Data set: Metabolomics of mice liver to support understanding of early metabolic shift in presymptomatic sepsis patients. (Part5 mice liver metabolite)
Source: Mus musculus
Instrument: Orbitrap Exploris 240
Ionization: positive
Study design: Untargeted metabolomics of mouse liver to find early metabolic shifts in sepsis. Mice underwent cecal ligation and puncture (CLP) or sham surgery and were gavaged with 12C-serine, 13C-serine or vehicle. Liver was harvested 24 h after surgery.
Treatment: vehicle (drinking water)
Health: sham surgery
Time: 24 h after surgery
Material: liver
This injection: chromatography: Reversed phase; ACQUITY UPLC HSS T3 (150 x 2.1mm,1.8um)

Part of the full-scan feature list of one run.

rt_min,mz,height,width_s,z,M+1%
9.56,513.321,1.5e5,29,-,-
9.56,313.329,1.1e5,9,-,-
9.56,446.775,1.0e5,6,-,-
9.56,701.410,8.2e4,6,-,-
9.57,680.425,9.9e5,3,1,27
9.57,600.468,6.9e5,4,1,35
9.57,308.280,5.5e5,4,-,-
9.57,396.332,5.1e5,4,1,21
9.57,440.358,4.6e5,3,-,-
9.57,335.279,4.4e5,4,-,-
9.57,352.306,4.3e5,4,-,-
9.57,115.039,1.5e5,12,-,-
9.59,284.331,6.3e5,5,1,25
9.60,330.337,6.2e5,4,1,20
9.60,936.568,4.7e5,8,1,59
9.60,644.495,2.3e5,4,-,-
9.60,579.427,1.6e5,12,2,62
9.60,787.980,1.2e5,7,-,-
9.60,235.206,1.1e5,3,-,-
9.60,293.209,9.4e4,3,-,-
9.61,892.542,7.2e5,9,1,58
9.61,724.452,5.1e5,4,1,33
9.61,341.172,2.2e5,4,-,-
9.61,253.216,1.8e5,9,-,-
9.61,298.274,1.8e5,3,-,-
9.61,280.263,1.3e5,5,-,-
9.61,282.883,9.1e4,11,-,-
9.61,144.066,8.5e4,5,-,-
9.61,290.926,8.3e4,5,-,-
9.62,294.920,7.4e5,3,-,-
9.62,503.822,7.1e5,3,-,-
9.62,471.795,3.9e5,3,-,-
9.62,470.812,3.7e5,3,-,-
9.62,507.794,3.0e5,3,-,-
9.62,320.243,2.0e5,6,-,-
9.62,370.332,1.3e5,3,-,-
9.62,661.312,8.8e4,5,-,-
9.63,593.442,2.7e5,16,-,-
9.63,241.216,1.8e5,7,-,-
9.63,86.060,9.8e4,5,-,-
9.63,275.258,8.1e4,5,-,-
9.64,387.274,1.9e5,5,-,-
9.64,768.477,1.8e5,3,-,-
9.65,375.290,4.7e5,5,2,33
9.65,298.347,1.4e5,5,-,-
9.65,443.240,1.3e5,3,-,-
9.65,355.286,8.6e4,4,-,-
9.66,405.285,8.6e5,5,1,25
9.66,70.065,8.6e4,6,-,-
9.67,185.117,9.9e5,5,-,-
9.67,231.159,8.1e5,5,1,13
9.67,397.304,3.9e5,4,2,51
9.67,629.388,3.1e5,9,-,-
9.67,199.133,2.2e5,4,-,-
9.67,139.112,1.7e5,6,-,-
9.67,593.944,1.6e5,25,-,-
9.67,419.818,1.2e5,3,-,-
9.67,675.418,1.0e5,7,-,-
9.69,540.332,3.9e5,10,-,-
9.69,496.306,3.0e5,10,1,28
9.69,227.164,1.9e5,9,-,-
9.69,301.216,1.5e5,3,-,-
9.69,332.279,1.4e5,6,-,-
9.69,121.101,1.2e5,12,-,-
9.70,557.414,2.0e5,11,2,55
9.70,452.280,1.8e5,9,-,-
9.70,441.330,1.7e5,3,-,-
9.71,628.385,7.2e5,10,-,-
9.72,325.178,1.9e5,7,-,-
9.72,541.335,1.2e5,8,-,-
9.72,630.391,1.1e5,5,-,-
9.72,206.089,8.9e4,94,-,-
9.72,149.961,8.4e4,14,-,-
9.73,318.264,5.7e5,7,1,20
9.73,394.329,2.3e5,4,-,-
9.73,177.112,1.7e5,5,-,-
9.74,584.358,4.9e5,10,1,43
9.74,372.347,3.9e5,4,1,30
9.74,84.044,8.9e4,16,-,-
9.75,444.362,4.1e5,4,1,36
9.75,449.317,1.5e5,3,-,-
9.75,364.834,8.6e4,17,-,-
9.75,221.117,7.9e4,15,-,-
9.78,343.296,2.3e5,10,-,-
9.78,267.268,1.3e5,25,-,-
9.79,267.194,1.9e5,5,-,-
9.79,134.959,8.7e4,15,-,-
9.79,323.916,8.4e4,14,-,-
9.81,406.121,2.0e5,4,-,-
9.81,535.400,1.2e5,9,-,-
9.81,244.227,1.2e5,9,-,-
9.81,783.574,8.7e4,6,-,-
9.82,227.201,2.5e5,5,-,-
9.82,571.931,1.5e5,22,-,-
9.84,557.348,1.2e5,16,-,-
9.84,299.222,1.1e5,3,-,-
9.84,240.232,1.1e5,4,-,-
9.84,579.362,8.6e4,11,-,-
9.84,507.793,8.1e4,11,-,-
9.85,383.141,1.8e5,3,-,-
9.86,571.429,2.5e5,19,-,-
9.86,214.217,2.4e5,4,-,-
9.86,339.214,1.1e5,3,-,-
9.86,277.180,9.1e4,54,-,-
9.87,301.237,1.6e5,3,-,-
9.87,189.112,8.8e4,40,-,-
9.89,343.332,7.4e5,5,1,20
9.90,289.237,1.8e5,5,-,-
9.90,311.219,1.4e5,6,-,-
9.92,253.143,7.8e4,28,-,-
9.93,127.112,1.1e5,4,-,-
9.93,609.380,1.0e5,112,-,-
9.94,276.290,1.3e5,3,-,-
9.94,513.387,1.0e5,9,-,-
9.94,658.475,9.0e4,3,-,-
9.94,109.065,8.4e4,13,-,-
9.95,329.211,2.2e5,4,-,-
9.95,243.195,1.7e5,12,-,-
9.95,356.352,1.5e5,4,-,-
9.95,412.378,1.3e5,3,-,-
9.95,614.448,1.2e5,3,-,-
9.95,615.455,9.4e4,18,-,-
9.95,491.309,9.0e4,22,-,-
9.96,285.242,2.9e5,11,-,-
9.96,590.322,1.8e5,4,-,-
9.96,570.421,1.5e5,3,-,-
9.96,123.055,8.4e4,32,-,-
9.96,242.284,8.2e4,3,-,-
9.97,526.395,1.5e5,3,-,-
9.97,167.055,1.3e5,3,-,-
9.98,463.131,1.0e6,4,1,39
9.98,371.101,2.9e5,4,1,31
9.98,480.157,2.9e5,4,1,34
9.98,445.120,2.7e5,4,1,46
9.98,297.082,2.4e5,4,-,-
9.98,223.064,1.8e5,4,-,-
9.98,482.369,1.4e5,3,-,-
9.98,491.374,1.2e5,9,-,-
10.00,557.349,8.9e4,19,-,-
10.00,72.044,7.9e4,39,-,-
10.00,337.272,7.9e4,24,-,-
10.02,358.241,1.8e5,6,-,-
10.02,701.409,1.4e5,20,1,43
10.02,397.272,1.1e5,28,-,-
10.02,127.075,8.5e4,13,-,-
10.02,535.335,8.4e4,36,-,-
10.02,99.044,8.4e4,28,-,-
10.02,290.926,7.9e4,30,-,-
10.02,282.204,7.8e4,9,-,-
10.03,542.322,6.9e5,4,1,25
10.03,566.322,3.1e5,4,-,-
10.03,354.270,1.1e5,39,-,-
10.03,261.242,9.3e4,5,-,-
10.03,183.174,9.1e4,45,-,-
10.03,258.214,9.0e4,26,-,-
10.04,294.240,2.9e5,5,-,-
10.04,367.251,1.8e5,4,-,-
10.04,400.342,1.2e5,4,-,-
10.04,253.180,8.9e4,23,-,-
10.05,353.230,3.8e5,8,-,-
10.05,549.416,2.2e5,17,-,-
10.06,309.240,1.4e5,20,-,-
10.06,348.275,9.7e4,7,-,-
10.06,144.066,9.0e4,57,-,-
10.06,206.988,8.7e4,7,-,-
10.07,804.490,9.0e4,11,-,-
10.07,244.191,9.0e4,41,-,-
10.07,207.174,8.0e4,10,-,-
10.07,287.149,7.9e4,53,-,-
10.09,549.918,1.1e5,21,-,-
10.09,313.178,9.4e4,24,-,-
10.09,99.080,9.2e4,91,-,-
10.09,98.079,8.3e4,55,-,-
10.13,87.084,1.7e5,3,-,-
10.14,360.362,1.7e5,5,-,-
10.15,87.083,5.5e5,3,-,-
10.15,250.214,1.4e5,5,-,-
10.16,228.232,9.1e5,5,1,17
10.16,314.277,9.0e4,11,-,-
10.17,503.822,8.1e5,3,-,-
10.17,294.920,3.5e5,3,-,-
10.17,507.793,3.0e5,3,-,-
10.17,281.247,1.5e5,102,-,-
10.17,481.817,1.0e5,26,-,-
10.18,321.240,1.2e5,13,-,-
10.19,299.258,7.6e5,11,1,19
10.19,313.274,4.6e5,11,-,-
10.19,89.071,8.3e4,36,-,-
10.22,387.322,8.7e4,3,-,-
10.24,498.400,1.0e5,3,-,-
10.24,89.085,8.7e4,28,-,-
10.24,296.899,8.3e4,30,-,-
10.25,303.289,1.7e5,5,-,-
10.25,320.316,1.7e5,4,-,-
10.26,261.242,6.0e5,5,-,-
10.26,225.148,1.0e5,114,-,-
10.27,385.154,3.4e5,5,-,-
10.27,568.340,2.0e5,5,1,34
10.28,363.172,7.0e5,4,1,24
10.28,527.403,2.0e5,17,2,45
10.28,311.295,1.6e5,8,-,-
10.28,326.269,1.4e5,10,-,-
10.28,410.348,9.3e4,3,-,-
10.28,97.101,8.0e4,9,-,-
10.29,283.263,3.7e5,166,1,22
10.29,305.269,1.8e5,4,-,-
10.29,281.210,9.1e4,7,-,-
10.29,352.246,8.9e4,4,-,-
10.29,609.881,8.0e4,9,-,-
10.29,187.133,7.9e4,15,-,-
10.30,194.115,5.1e5,6,-,-
10.30,359.243,8.9e4,46,-,-
10.31,265.253,9.1e4,20,-,-
10.31,135.080,9.1e4,9,-,-
10.32,543.842,9.4e4,43,-,-
10.33,370.295,2.5e5,9,-,-
10.33,544.340,2.0e5,6,-,-
10.33,434.853,9.9e4,5,-,-
10.33,716.437,9.6e4,19,-,-
10.33,399.272,9.1e4,7,-,-
10.35,309.241,8.2e4,30,-,-
10.35,502.374,8.0e4,5,-,-
10.37,414.322,1.3e5,8,-,-
10.38,127.112,1.2e5,16,-,-
10.38,557.348,9.2e4,15,-,-
10.39,458.348,1.0e5,7,-,-
10.39,354.270,9.2e4,23,-,-
10.40,520.339,4.2e5,5,-,-
10.40,203.081,1.0e5,21,-,-
10.40,570.356,9.4e4,4,-,-
10.41,323.916,8.4e4,28,-,-
10.42,441.330,1.2e5,7,-,-
10.42,193.143,8.9e4,76,-,-
10.43,503.822,9.5e5,3,-,-
10.43,471.795,5.4e5,3,-,-
10.43,470.812,4.4e5,3,-,-
10.43,294.920,3.8e5,6,-,-
10.43,521.773,3.5e5,4,-,-
10.43,507.793,3.0e5,4,-,-
10.43,469.799,1.5e5,7,-,-
10.43,347.316,1.3e5,5,-,-
10.43,139.112,8.1e4,41,-,-
10.44,471.236,4.8e5,4,1,19
10.44,364.342,4.5e5,5,1,24
10.44,444.299,3.1e5,5,-,-
10.44,449.254,2.8e5,4,-,-
10.44,487.211,1.5e5,4,-,-
10.44,517.778,7.8e4,16,-,-
10.46,565.855,8.0e4,20,-,-
10.47,371.101,3.3e5,5,1,28
10.47,281.912,1.1e5,126,-,-
10.47,181.987,9.8e4,12,-,-
10.47,86.060,8.1e4,51,-,-
10.48,403.128,8.3e4,3,-,-
10.49,776.573,1.3e5,8,-,-
10.50,228.232,4.4e5,5,-,-
10.50,624.236,8.8e4,66,-,-
10.50,193.122,7.9e4,27,-,-
10.51,732.547,2.4e5,5,1,40
10.51,223.169,9.4e4,56,-,-
10.51,521.829,8.4e4,36,-,-
10.52,505.390,1.3e5,22,2,79
10.53,314.269,1.7e5,5,-,-
10.53,684.298,8.2e4,5,-,-
10.54,688.521,3.0e5,6,-,-
10.54,258.214,8.2e4,22,-,-
10.55,644.494,4.3e5,5,1,40
10.56,601.471,1.6e5,9,-,-
10.56,213.185,7.9e4,47,-,-
10.58,488.325,7.3e5,5,1,27
10.58,408.368,5.7e5,5,1,26
10.58,515.262,2.7e5,5,-,-
10.58,493.280,2.2e5,5,-,-
10.59,531.236,1.1e5,3,-,-
10.59,394.316,8.6e4,3,-,-
10.59,111.080,7.8e4,32,-,-
10.60,379.238,3.9e5,5,1,29
10.60,250.086,2.4e5,5,-,-
10.60,557.445,1.9e5,7,-,-
10.60,362.212,1.7e5,3,-,-
10.60,759.571,9.6e4,7,-,-
10.60,269.211,8.3e4,28,-,-
10.61,546.355,3.7e5,5,1,38
10.61,572.453,1.0e5,3,-,-
10.61,384.194,9.4e4,3,-,-
10.61,223.206,8.1e4,3,-,-
10.61,579.362,8.0e4,10,-,-
10.62,457.400,1.1e5,3,-,-
10.62,441.330,9.0e4,5,-,-
10.62,97.101,8.8e4,20,-,-
10.63,194.115,6.9e5,6,-,-
10.63,135.080,1.3e5,10,-,-
10.63,253.180,8.0e4,49,-,-
10.64,172.133,9.6e5,6,1,8
10.64,303.253,8.7e5,5,1,14
10.64,285.242,7.8e5,5,1,17
10.64,188.128,3.1e5,5,-,-
10.64,173.117,2.4e5,7,-,-
10.64,341.209,1.9e5,5,-,-
10.64,125.096,1.4e5,8,-,-
10.64,189.112,1.4e5,11,-,-
10.64,320.279,1.3e5,3,-,-
10.64,352.246,1.2e5,3,-,-
10.64,361.306,1.1e5,3,-,-
10.64,142.123,9.3e4,6,-,-
10.64,337.272,7.9e4,26,-,-
10.65,155.107,5.4e5,7,-,-
10.65,469.393,1.5e5,6,-,-
10.65,535.336,1.0e5,20,-,-
10.65,187.133,9.6e4,22,-,-
10.66,749.464,1.5e5,4,2,93
10.66,776.573,1.5e5,4,-,-
10.68,733.551,8.7e4,5,-,-
10.68,137.096,8.3e4,62,-,-
10.70,532.351,6.0e5,5,1,30
10.70,727.450,2.1e5,5,2,74
10.70,279.232,1.5e5,8,-,-
10.70,559.289,9.7e4,3,-,-
10.70,350.947,8.9e4,49,-,-
10.70,565.855,7.9e4,4,-,-
10.71,452.395,6.1e5,5,1,27
10.71,705.437,2.5e5,6,2,98
10.71,457.350,9.6e4,3,-,-
10.71,327.078,9.5e4,91,-,-
10.72,401.338,2.2e5,5,-,-
10.72,261.221,1.6e5,6,-,-
10.72,121.101,8.8e4,56,-,-
10.72,257.247,8.2e4,19,-,-
10.73,689.525,1.5e5,5,-,-
10.73,483.377,1.0e5,17,-,-
10.73,193.122,8.2e4,33,-,-
10.74,197.154,8.1e4,36,-,-
10.75,683.424,3.8e5,6,2,79
10.77,600.468,4.8e5,7,-,-
10.78,661.411,4.7e5,6,2,76
10.78,521.327,1.3e5,80,-,-
10.78,290.926,9.6e4,29,-,-
10.78,131.070,8.2e4,35,-,-
10.81,556.442,5.8e5,6,-,-
10.81,246.862,8.9e4,19,-,-
10.81,591.496,8.0e4,5,-,-
10.82,496.421,6.8e5,5,1,31
10.82,639.398,5.9e5,6,2,90
10.82,576.378,3.4e5,5,-,-
10.82,368.425,3.0e5,75,-,-
10.82,760.541,9.6e4,9,-,-
10.82,319.284,9.1e4,20,-,-
10.82,213.160,8.8e4,99,-,-
10.83,512.416,6.1e5,7,1,35
10.83,517.778,8.6e4,7,-,-
10.84,617.385,7.8e5,6,2,77
10.84,468.389,5.0e5,6,-,-
10.84,87.085,1.6e5,11,-,-
10.84,507.369,1.1e5,3,-,-
10.84,760.462,8.6e4,8,-,-
10.84,89.071,8.1e4,16,-,-
10.85,716.517,1.3e5,11,-,-
10.85,337.329,9.7e4,8,-,-
10.85,139.112,8.0e4,40,-,-
10.86,424.363,3.4e5,7,-,-
10.86,485.356,1.3e5,5,-,-
10.86,127.112,1.0e5,33,-,-
10.86,543.842,8.7e4,14,-,-
10.87,595.372,8.3e5,6,2,73
10.87,503.821,7.1e5,3,-,-
10.87,471.795,3.8e5,3,-,-
10.87,470.812,3.4e5,3,-,-
10.87,507.794,2.8e5,3,-,-
10.87,483.816,1.8e5,4,-,-
10.87,672.490,1.6e5,7,-,-
10.87,297.279,8.4e4,51,-,-
10.89,336.326,3.2e5,11,-,-
10.89,441.330,1.4e5,5,-,-
10.89,463.342,1.4e5,5,2,91
10.89,291.232,9.5e4,4,-,-
10.89,363.311,8.2e4,4,-,-
10.89,649.303,7.9e4,65,-,-
10.90,573.358,9.8e5,6,2,67
10.90,358.308,1.2e5,11,-,-
10.91,369.428,1.1e5,60,-,-
10.91,461.363,1.0e5,23,-,-
10.91,249.206,7.8e4,12,-,-
10.93,540.447,3.8e5,5,1,28
10.93,628.463,2.5e5,6,1,32
10.93,620.404,2.0e5,5,-,-
10.93,365.303,9.7e4,39,-,-
10.93,580.416,9.5e4,7,-,-
10.93,565.855,9.5e4,9,-,-
10.93,702.537,8.8e4,4,-,-
10.94,820.598,1.0e5,5,-,-
10.95,551.345,9.3e5,6,2,73
10.95,421.340,9.4e4,3,-,-
10.95,422.311,8.3e4,13,-,-
10.96,399.358,4.8e5,5,1,28
10.96,397.304,1.1e5,3,-,-
10.97,529.332,7.3e5,7,2,76
10.97,584.437,2.5e5,6,1,34
10.97,776.573,1.7e5,7,1,53
10.97,469.295,1.3e5,13,-,-
10.97,468.290,1.2e5,4,-,-
